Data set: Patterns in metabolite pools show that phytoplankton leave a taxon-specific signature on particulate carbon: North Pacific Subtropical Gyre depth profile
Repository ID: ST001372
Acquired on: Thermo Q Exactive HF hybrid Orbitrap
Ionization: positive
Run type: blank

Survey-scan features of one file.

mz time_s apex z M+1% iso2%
99.045 94 9.2e5 - - -
231.116 94 8.7e5 - - -
196.126 94 6.6e5 - - -
114.092 96 1.3e7 1 7 -
300.202 97 7.9e5 1 11 -
102.092 102 2.2e6 1 4 -
149.024 107 1.2e6 - - -
208.116 114 9.6e5 1 9 -
136.062 118 6.9e5 - - -
141.047 118 6.5e5 1 9 -
328.197 125 8.5e5 1 13 -
136.062 125 8.4e5 - - -
141.047 125 7.8e5 - - -
275.113 129 6.4e5 1 13 -
231.117 133 6.7e5 1 10 -
229.107 133 8.5e5 - - -
148.106 142 7.4e6 1 1 1
165.133 142 1.8e6 1 5 -
149.109 142 7.8e5 1 6 -
100.087 149 6.5e5 1 5 -
136.062 151 7.7e5 - - -
141.047 151 6.9e5 - - -
214.090 157 1.0e8 1 11 5
118.065 157 5.5e6 1 9 -
158.027 157 3.4e6 1 6 4
141.001 157 2.4e6 1 5 4
188.062 157 1.4e6 2 16 -
196.048 157 7.8e5 2 17 -
95.050 158 7.7e6 1 6 -
171.149 158 2.5e6 1 8 -
391.285 158 2.0e6 1 25 -
103.087 158 1.5e6 - - -
131.082 160 4.1e6 - - -
98.072 160 1.6e6 1 4 -
129.066 160 1.4e6 - - -
117.066 160 1.1e6 - - -
113.071 160 8.6e5 - - -
179.093 160 6.7e5 - - -
298.186 163 8.8e5 1 12 -
294.191 178 4.5e6 1 14 1
249.134 178 4.1e6 1 11 1
266.160 178 3.5e6 1 11 -
271.115 178 2.0e6 1 11 -
99.045 178 1.3e6 1 4 -
99.056 178 1.4e6 - - -
147.077 178 1.0e6 - - -
163.133 180 8.3e6 1 9 -
185.115 180 1.3e6 1 8 -
141.047 180 8.7e5 1 6 -
136.062 180 8.6e5 - - -
107.071 180 6.7e5 - - -
208.191 180 1.3e6 1 9 -
180.160 181 7.3e5 - - -
249.134 189 8.0e5 - - -
142.098 192 8.9e5 - - -
119.082 193 1.2e6 - - -
228.069 194 1.9e6 1 9 3
195.123 194 1.7e6 1 6 -
136.062 194 1.5e6 - - -
141.047 194 1.4e6 1 6 -
249.134 194 1.3e6 - - -
127.039 194 7.6e5 - - -
99.045 194 6.6e5 - - -
140.082 204 1.2e6 - - -
141.047 207 7.5e5 - - -
136.062 207 7.2e5 - - -
136.062 210 1.2e6 - - -
128.119 210 1.2e6 1 6 -
141.047 210 9.5e5 - - -
111.092 211 1.9e6 - - -
97.077 216 7.2e5 - - -
101.071 216 3.7e6 - - -
126.103 216 2.8e6 - - -
124.087 216 1.8e6 - - -
136.062 218 9.2e5 - - -
416.250 223 9.3e5 1 18 -
370.208 224 9.0e5 1 17 -
217.107 225 8.8e5 1 11 -
136.062 227 1.7e6 - - -
100.076 227 1.3e6 - - -
141.047 227 1.3e6 - - -
127.039 227 9.6e5 - - -
287.149 238 2.7e6 1 14 -
350.218 238 2.6e6 1 16 2
327.142 238 9.9e5 1 14 -
322.186 238 9.4e5 1 14 -
136.062 240 7.0e5 - - -
320.171 240 1.5e6 1 14 -
199.988 241 8.7e5 - - -
350.218 245 1.7e6 1 16 2
287.149 246 2.2e6 1 13 -
136.062 247 7.3e5 - - -
136.062 253 1.0e6 - - -
141.047 253 7.7e5 - - -
383.153 254 3.8e6 1 11 4
465.231 254 1.1e6 1 21 4
460.276 255 5.8e6 1 21 3
443.249 255 1.8e6 1 19 3
488.307 255 1.6e6 1 22 4
199.988 257 7.3e5 - - -
136.062 259 7.7e5 - - -
199.988 259 7.6e5 - - -
405.176 261 1.0e6 1 21 2
199.988 263 7.6e5 1 6 -
136.062 265 6.6e5 - - -
199.988 272 7.8e5 1 6 -
338.181 275 8.4e6 1 15 1
366.213 275 3.2e6 1 17 2
343.137 275 5.0e6 1 14 1
321.155 275 1.8e6 1 15 1
97.992 275 1.3e6 - - -
199.988 277 8.2e5 1 5 -
199.988 281 8.1e5 - - -
199.988 284 7.6e5 - - -
136.062 285 1.1e6 - - -
100.076 285 1.0e6 - - -
141.047 285 7.8e5 - - -
199.988 288 8.6e5 - - -
136.062 291 1.1e6 - - -
141.047 291 7.5e5 - - -
199.988 293 7.4e5 - - -
171.568 293 7.0e5 2 14 -
181.102 294 3.4e6 1 10 2
134.090 294 6.5e5 - - -
135.097 296 1.1e6 1 13 -
199.988 296 7.6e5 1 6 -
199.988 299 7.7e5 - - -
532.297 300 2.5e6 1 24 4
136.062 322 8.1e5 - - -
111.021 332 9.2e5 - - -
175.036 342 1.4e6 - - -
100.076 342 8.9e5 - - -
136.062 342 8.3e5 - - -
303.884 342 1.1e6 - - -
156.991 342 1.1e6 1 4 -
352.197 344 1.1e6 1 15 -
156.991 354 8.7e5 - - -
136.062 357 9.1e5 - - -
519.242 358 1.8e6 1 24 5
497.260 358 1.2e6 1 23 4
514.287 359 5.3e6 1 24 4
542.318 359 7.7e5 1 26 4
154.990 362 1.2e7 1 4 25
139.018 362 5.7e6 - - -
199.988 362 5.3e6 1 5 -
303.884 362 5.2e6 1 3 -
111.021 362 4.6e6 - - -
182.985 362 4.1e6 1 5 21
131.534 362 3.4e6 - - -
196.017 362 2.6e6 - - -
169.978 362 2.6e6 1 4 -
287.397 362 2.2e6 - - -
171.993 362 2.0e6 1 4 4
112.018 362 1.8e6 - - -
139.988 362 1.7e6 - - -
270.910 362 1.6e6 - - -
170.470 362 1.5e6 - - -
132.531 362 1.4e6 - - -
109.522 362 1.2e6 - - -
158.986 362 1.2e6 - - -
228.933 362 1.0e6 - - -
275.889 362 1.0e6 - - -
181.015 362 9.8e5 - - -
190.983 362 9.4e5 - - -
158.962 362 9.1e5 - - -
227.983 362 9.1e5 1 4 -
302.886 362 8.5e5 - - -
152.995 362 7.9e5 - - -
153.994 362 7.4e5 - - -
494.813 362 7.2e5 1 15 -
266.884 362 6.5e5 - - -
345.861 362 2.1e6 - - -
508.829 362 9.9e5 1 17 -
536.824 362 7.4e5 1 19 -
344.863 362 6.5e5 - - -
136.062 364 7.3e5 - - -
320.171 366 9.5e5 1 15 -
102.034 370 1.0e7 - - -
111.021 370 3.9e6 - - -
167.013 370 3.7e6 1 5 -
303.884 370 3.2e6 1 3 -
131.534 370 2.7e6 - - -
208.040 370 1.6e6 1 6 -
112.018 370 1.5e6 - - -
170.469 370 1.1e6 - - -
132.531 370 1.0e6 - - -
287.397 370 1.0e6 - - -
136.062 370 9.1e5 - - -
494.812 370 9.0e5 - - -
102.536 370 8.9e5 - - -
224.012 370 8.8e5 1 6 56
200.147 370 8.4e5 1 9 -
270.910 370 7.7e5 - - -
184.986 370 7.4e5 - - -
190.983 370 6.7e5 - - -
156.991 371 1.6e6 1 4 36
228.933 371 1.0e6 - - -
139.988 371 8.4e5 - - -
508.829 371 7.8e5 1 17 -
275.889 371 7.0e5 - - -
110.020 372 1.6e7 - - -
196.048 372 8.8e5 2 16 -
110.522 373 1.3e6 - - -
109.023 373 1.0e6 - - -
111.040 373 1.5e6 - - -
111.021 390 8.4e5 - - -
591.263 391 1.6e6 1 26 6
586.308 392 5.8e6 1 28 5
569.281 392 1.1e6 1 24 6
180.045 392 1.6e6 - - -
111.021 397 7.0e5 - - -
123.049 416 9.1e5 - - -
111.021 424 6.6e5 - - -
199.988 432 1.3e6 - - -
111.021 434 7.0e5 - - -
199.988 450 1.3e6 1 5 -
156.991 450 1.1e6 - - -
111.021 450 7.2e5 - - -
136.062 453 7.6e5 - - -
568.297 455 3.9e6 1 27 6
573.253 455 1.1e6 1 26 4
551.271 455 7.1e5 1 26 6
188.062 464 3.7e6 2 17 -
196.048 464 2.2e6 2 16 -
274.090 464 1.2e6 2 24 -
208.575 464 2.1e6 2 16 -
304.176 468 2.6e6 1 14 1
113.060 468 1.4e6 1 6 -
332.207 468 1.1e6 1 15 -
309.131 468 1.0e6 1 14 -
348.202 476 1.5e6 1 16 1
244.191 476 7.9e5 1 11 -
149.024 481 6.9e5 1 7 -
182.136 491 7.8e5 1 8 -
314.185 537 8.5e5 1 23 4
419.243 561 7.5e5 1 24 3
419.243 572 1.9e6 1 26 3
199.988 581 1.1e6 1 5 -
315.196 601 3.3e6 1 22 2
431.243 602 7.7e5 1 26 -
433.259 602 1.9e6 1 26 4
199.988 605 9.7e5 - - -
433.259 615 5.2e6 1 28 4
455.241 615 6.4e5 1 24 4
199.988 620 6.7e5 - - -
122.547 629 9.7e6 - - -
235.169 629 9.6e5 1 15 -
123.049 630 1.1e6 - - -
313.144 656 2.4e6 1 19 1
149.024 656 9.3e5 1 7 -
242.284 667 1.2e7 1 17 1
270.279 702 4.0e6 1 18 1
308.263 702 7.8e6 1 21 -
308.263 706 3.3e6 1 21 -
313.298 719 1.3e6 1 10 -
308.263 719 1.2e6 1 19 -
312.292 719 1.0e6 - - -
391.284 787 2.1e7 1 27 4
413.266 787 3.0e6 1 26 3
149.023 787 2.7e6 1 8 1
787.570 787 1.2e6 1 51 14
438.319 787 1.2e6 1 27 4
190.050 787 1.1e6 1 11 -
803.544 787 7.0e5 1 50 15
436.343 787 6.9e5 1 29 5
130.534 788 1.4e6 - - -
435.411 815 7.0e6 1 30 5
453.421 815 1.1e6 1 28 4
434.405 815 6.6e5 - - -
435.411 851 9.2e6 - - -
436.416 851 7.5e6 1 24 -
453.421 851 2.3e6 1 30 5
171.129 851 1.3e6 1 9 -
434.405 851 8.3e5 - - -
537.536 866 6.9e5 1 38 8
565.567 888 7.0e5 1 38 8
